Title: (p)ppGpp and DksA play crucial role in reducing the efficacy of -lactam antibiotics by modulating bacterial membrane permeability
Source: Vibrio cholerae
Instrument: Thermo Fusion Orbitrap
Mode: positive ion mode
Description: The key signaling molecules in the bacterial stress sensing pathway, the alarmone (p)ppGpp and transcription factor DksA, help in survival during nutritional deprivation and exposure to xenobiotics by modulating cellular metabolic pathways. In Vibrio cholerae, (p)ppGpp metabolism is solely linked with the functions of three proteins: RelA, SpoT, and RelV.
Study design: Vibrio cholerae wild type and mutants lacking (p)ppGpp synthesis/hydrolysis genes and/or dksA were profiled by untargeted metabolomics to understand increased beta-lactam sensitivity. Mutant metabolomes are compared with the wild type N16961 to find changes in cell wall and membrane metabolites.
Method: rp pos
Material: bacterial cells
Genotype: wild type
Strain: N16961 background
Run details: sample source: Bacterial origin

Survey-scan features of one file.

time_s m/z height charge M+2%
8 136.105 4.7e3 - -
10 105.070 5.4e3 - -
11 201.112 5.9e3 - -
11 251.201 4.7e3 - -
13 236.173 6.0e3 - -
13 101.003 6.0e3 - -
13 139.039 5.7e3 - -
13 121.966 5.5e3 - -
15 252.189 7.0e3 - -
15 194.162 6.8e3 - -
15 428.382 4.6e3 - -
17 166.956 5.3e3 - -
17 236.209 5.1e3 - -
19 221.982 5.3e3 - -
19 155.134 4.9e3 - -
20 241.205 5.8e3 - -
22 182.985 6.5e3 - -
24 88.039 7.4e3 - -
24 213.923 6.0e3 - -
24 91.054 5.2e3 - -
24 289.237 5.0e3 - -
26 197.117 6.9e3 - -
26 175.036 5.4e3 - -
27 122.930 6.4e3 - -
33 152.969 2.7e4 - -
33 200.973 2.6e4 - -
36 185.115 5.4e4 - -
36 175.110 5.1e4 - -
36 225.183 3.9e4 - -
36 184.058 3.7e4 - -
36 157.084 3.3e4 - -
36 237.183 2.5e4 - -
36 179.106 1.8e4 - -
42 192.987 5.0e4 - -
42 253.008 4.1e4 - -
43 131.034 4.1e4 - -
43 74.060 4.0e4 - -
43 277.249 1.7e4 - -
43 299.295 1.6e4 - -
45 91.039 1.4e4 - -
45 589.045 1.3e4 - -
47 207.098 3.7e4 - -
47 113.023 2.9e4 - -
47 117.055 1.6e4 - -
47 115.039 1.4e4 - -
47 93.055 1.2e4 - -
49 145.050 4.8e4 - -
49 405.010 4.4e4 - -
49 106.050 4.1e4 - -
49 276.119 4.0e4 - -
49 88.039 3.8e4 - -
49 127.039 3.7e4 - -
49 85.029 2.7e4 - -
49 429.089 2.7e4 - -
49 187.000 2.3e4 - -
49 144.102 2.2e4 - -
49 173.092 2.1e4 - -
49 114.055 2.1e4 - -
49 186.076 1.6e4 - -
49 253.216 1.5e4 - -
49 128.071 1.3e4 - -
49 342.129 1.2e4 - -
49 129.066 1.1e4 - -
49 163.940 1.1e4 - -
49 138.055 1.1e4 - -
49 84.081 1.0e4 - -
49 159.113 1.0e4 - -
50 176.092 4.4e4 - -
50 97.029 3.8e4 - -
50 143.082 3.0e4 - -
50 217.118 2.1e4 - -
50 163.060 2.0e4 - -
50 206.066 1.9e4 - -
50 159.064 1.4e4 - -
50 129.054 1.4e4 - -
50 129.102 1.3e4 - -
50 123.044 1.1e4 - -
52 201.185 7.3e3 - -
54 269.111 1.0e4 - -
56 322.993 2.9e4 - -
56 125.038 1.9e4 - -
56 237.079 1.7e4 - -
57 174.087 4.0e4 - -
57 178.993 1.7e4 - -
57 204.992 1.7e4 - -
57 203.004 1.4e4 - -
57 224.925 1.2e4 - -
57 118.979 1.0e4 - -
57 179.107 8.0e3 - -
59 189.073 5.2e4 - -
59 218.981 4.9e4 - -
59 234.954 3.9e4 - -
59 233.946 3.2e4 - -
59 341.003 2.7e4 - -
59 306.997 1.9e4 - -
59 167.091 1.4e4 - -
59 468.029 9.3e3 - -
61 292.103 2.8e4 - -
61 165.164 9.2e3 - -
61 213.016 8.8e3 - -
61 374.103 8.7e3 - -
61 141.066 8.5e3 - -
63 672.106 5.0e4 - -
63 158.081 1.9e4 - -
63 209.964 1.8e4 - -
63 694.088 1.6e4 - -
63 233.157 1.4e4 - -
63 192.105 1.1e4 - -
63 284.228 9.5e3 - -
63 139.054 9.4e3 - -
64 219.098 4.8e4 - -
64 178.946 4.5e4 - -
64 162.974 4.2e4 - -
64 157.024 3.3e4 - -
64 80.021 3.0e4 - -
64 689.122 2.7e4 - -
64 223.944 2.4e4 - -
64 194.990 2.2e4 - -
64 180.984 1.8e4 - -
64 196.957 1.3e4 - -
64 165.007 9.4e3 - -
64 317.212 7.6e3 - -
66 273.167 8.5e3 - -
68 398.178 4.5e4 - -
68 484.117 3.9e4 - -
68 325.088 3.8e4 - -
68 303.106 3.7e4 - -
68 308.064 3.3e4 - -
68 190.013 2.5e4 - -
68 230.981 2.5e4 - -
68 173.961 2.0e4 - -
68 232.974 1.4e4 - -
68 395.143 1.3e4 - -
68 153.054 1.3e4 - -
68 156.063 9.4e3 - -
68 193.122 8.8e3 - -
68 241.975 8.4e3 - -
70 244.093 4.4e4 - -
70 499.120 3.3e4 - -
70 249.019 3.0e4 - -
70 246.954 2.8e4 - -
70 330.997 2.4e4 - -
70 202.986 1.9e4 - -
70 190.993 1.3e4 - -
70 205.988 1.2e4 - -
70 248.992 1.1e4 - -
70 187.021 8.8e3 - -
70 349.035 8.2e3 - -
70 582.980 8.0e3 - -
70 664.071 7.4e3 - -
71 169.011 3.2e4 - -
71 349.055 3.2e4 - -
71 189.087 2.9e4 - -
71 211.069 2.3e4 - -
71 392.337 1.4e4 - -
71 532.039 1.2e4 - -
71 160.097 8.2e3 - -
71 203.107 8.2e3 - -
73 217.130 5.4e4 - -
73 261.037 2.6e4 - -
73 240.108 2.6e4 - -
73 205.071 2.3e4 - -
73 192.159 2.3e4 - -
73 74.024 2.0e4 - -
73 115.039 1.4e4 - -
73 366.070 1.3e4 - -
73 187.060 1.2e4 - -
73 83.049 7.7e3 - -
75 711.128 4.6e4 - -
75 234.097 4.0e4 - -
75 217.082 2.9e4 - -
75 446.987 2.3e4 - -
75 221.059 2.2e4 - -
75 441.111 2.1e4 - -
75 320.316 2.0e4 - -
75 717.116 1.9e4 - -
75 418.034 1.3e4 - -
75 360.050 1.2e4 - -
75 84.081 1.1e4 - -
75 184.986 9.8e3 - -
75 520.139 9.6e3 - -
75 86.105 6.9e3 - -
77 172.977 2.6e4 - -
77 437.967 1.7e4 - -
77 401.990 9.5e3 - -
77 436.959 8.8e3 - -
77 211.133 7.2e3 - -
77 153.034 6.9e3 - -
78 133.101 2.7e4 - -
78 375.102 7.8e3 - -
78 194.147 7.0e3 - -
78 259.227 6.5e3 - -
80 373.105 5.0e4 - -
80 286.090 2.3e4 - -
80 183.101 1.6e4 - -
80 96.045 1.1e4 - -
80 111.055 9.2e3 - -
80 241.180 8.8e3 - -
80 117.102 6.7e3 - -
82 373.081 1.5e4 - -
84 168.066 3.6e4 - -
84 277.265 8.9e3 - -
86 148.043 1.9e4 - -
86 151.148 1.5e4 - -
86 232.997 1.5e4 - -
86 251.070 1.3e4 - -
86 103.039 1.3e4 - -
86 165.127 9.1e3 - -
86 141.055 8.2e3 - -
86 248.969 7.6e3 - -
86 179.179 5.6e3 - -
87 104.053 4.3e4 - -
87 183.174 2.5e4 - -
89 386.047 3.8e4 - -
89 463.990 1.3e4 - -
89 225.149 6.4e3 - -
89 115.087 6.1e3 - -
89 104.034 5.9e3 - -
91 680.110 1.8e4 - -
91 229.216 1.4e4 - -
91 129.066 1.0e4 - -
91 448.018 8.6e3 - -
91 133.035 7.8e3 - -
91 255.195 7.0e3 - -
91 175.036 6.8e3 - -
93 176.055 2.4e4 - -
93 99.044 2.1e4 - -
93 198.037 2.0e4 - -
93 158.045 1.2e4 - -
93 365.062 1.2e4 - -
93 88.039 6.8e3 - -
94 205.071 2.4e4 - -
94 240.108 1.6e4 - -
94 115.038 1.2e4 - -
94 187.060 1.2e4 - -
94 201.112 7.2e3 - -
94 177.127 6.0e3 - -
94 173.080 6.0e3 - -
96 224.078 2.6e4 - -
96 390.111 2.3e4 - -
96 381.102 1.6e4 - -
96 357.067 1.0e4 - -
98 138.043 3.2e4 - -
98 175.002 3.0e4 - -
100 147.029 4.4e4 - -
100 262.998 2.6e4 - -
100 351.055 2.3e4 - -
100 438.981 2.0e4 - -
100 298.115 1.8e4 - -
100 224.114 1.5e4 - -
100 182.104 1.4e4 - -
100 250.130 1.2e4 - -
100 173.080 6.8e3 - -
101 276.987 5.0e4 - -
101 291.951 4.6e4 - -
101 175.024 4.5e4 - -
101 193.034 3.8e4 - -
101 292.959 3.8e4 - -
101 139.003 3.0e4 - -
101 407.043 2.5e4 - -
101 157.013 2.4e4 - -
101 409.019 2.0e4 - -
101 437.973 1.9e4 - -
101 236.998 1.6e4 - -
101 282.930 1.4e4 - -
101 261.009 1.3e4 - -
101 230.990 1.3e4 - -
101 429.025 1.2e4 - -
101 423.008 1.2e4 - -
101 111.008 9.5e3 - -
101 197.115 6.7e3 - -
103 205.118 1.4e4 - -
103 270.251 6.1e3 - -
105 247.129 2.4e4 - -
105 139.148 1.4e4 - -
105 285.191 7.6e3 - -
105 158.003 6.6e3 - -
105 197.117 6.0e3 - -
107 138.055 7.4e3 - -
109 163.965 5.7e3 - -
110 169.122 2.5e4 - -
110 86.993 1.8e4 - -
110 195.966 1.4e4 - -
110 194.147 8.3e3 - -
110 151.009 7.9e3 - -
110 278.183 7.8e3 - -
110 255.196 7.5e3 - -
110 139.139 7.3e3 - -
110 218.183 6.9e3 - -
110 174.076 6.8e3 - -
110 265.216 6.0e3 - -
110 267.232 5.8e3 - -
112 152.032 3.9e4 - -
112 90.948 3.0e4 - -
112 129.055 1.2e4 - -
112 147.966 8.1e3 - -
112 344.091 7.5e3 - -
112 239.149 6.9e3 - -
112 122.930 6.9e3 - -
112 207.211 6.3e3 - -
112 369.352 5.8e3 - -
114 159.102 1.4e4 - -
114 162.058 1.4e4 - -
114 179.107 1.0e4 - -
114 374.103 9.9e3 - -
114 253.253 9.7e3 - -
114 354.058 7.8e3 - -
114 208.178 7.5e3 - -
114 225.184 7.4e3 - -
114 161.117 6.3e3 - -
114 449.122 5.3e3 - -
116 270.014 2.3e4 - -
116 245.113 1.7e4 - -
116 163.112 1.6e4 - -
116 290.135 1.6e4 - -
116 110.105 1.2e4 - -
117 374.098 4.2e4 - -
117 157.159 3.0e4 - -
117 165.164 8.8e3 - -
117 165.139 8.0e3 - -
117 282.279 7.4e3 - -
117 96.089 6.7e3 - -
117 112.084 5.8e3 - -
117 200.972 5.7e3 - -
117 166.094 5.6e3 - -
117 131.034 5.5e3 - -
119 284.267 1.5e4 - -
119 193.122 1.1e4 - -
119 225.183 8.1e3 - -
119 136.120 7.3e3 - -
119 316.133 6.7e3 - -
119 152.969 6.3e3 - -
121 158.154 3.3e4 - -
121 306.300 1.5e4 - -
121 218.220 1.1e4 - -
121 166.986 1.1e4 - -
121 192.979 7.1e3 - -
121 243.232 7.1e3 - -
121 145.035 6.6e3 - -
121 175.148 6.4e3 - -
123 233.113 9.9e3 - -
123 201.185 9.4e3 - -
123 83.049 7.4e3 - -
123 245.949 7.2e3 - -
126 200.176 3.1e4 - -
126 139.050 2.2e4 - -
126 183.101 1.2e4 - -
126 272.267 5.0e3 - -
128 164.136 6.6e3 - -
130 290.980 5.2e4 - -
130 249.977 4.0e4 - -
130 115.039 3.5e4 - -
130 207.008 2.5e4 - -
130 187.009 2.2e4 - -
130 162.998 2.2e4 - -
130 235.961 2.1e4 - -
130 208.930 2.0e4 - -
130 221.024 1.7e4 - -
130 220.997 1.6e4 - -
130 71.049 1.5e4 - -
130 119.034 1.4e4 - -
130 217.951 1.2e4 - -
130 191.179 7.6e3 - -
130 256.990 7.1e3 - -
130 203.972 6.5e3 - -
130 329.006 5.8e3 - -
132 188.116 4.1e4 2 -
132 217.118 4.0e4 - -
132 174.991 2.3e4 - -
132 286.090 1.7e4 - -
132 191.000 1.2e4 - -
132 249.006 1.2e4 - -
132 125.133 1.1e4 - -
132 246.097 1.1e4 - -
132 119.070 9.2e3 - -
132 221.982 8.5e3 - -
132 225.148 6.1e3 - -
132 104.034 5.9e3 - -
133 299.062 3.3e4 - -
133 249.185 2.1e4 - -
133 211.206 1.1e4 - -
133 286.282 9.5e3 - -
133 237.185 8.4e3 - -
133 264.108 8.3e3 - -
133 163.039 7.4e3 - -
135 183.101 1.6e4 - -
135 173.154 1.3e4 - -
137 225.221 1.5e4 - -
139 299.126 8.1e3 - -
140 199.206 1.9e4 - -
140 107.951 1.1e4 - -
140 243.196 8.8e3 - -
140 175.097 6.3e3 - -
140 158.126 6.1e3 - -
140 133.035 5.8e3 - -
142 298.082 3.3e4 - -
142 163.940 2.9e4 - -
142 215.201 1.0e4 - -
142 213.923 7.9e3 - -
142 201.112 6.7e3 - -
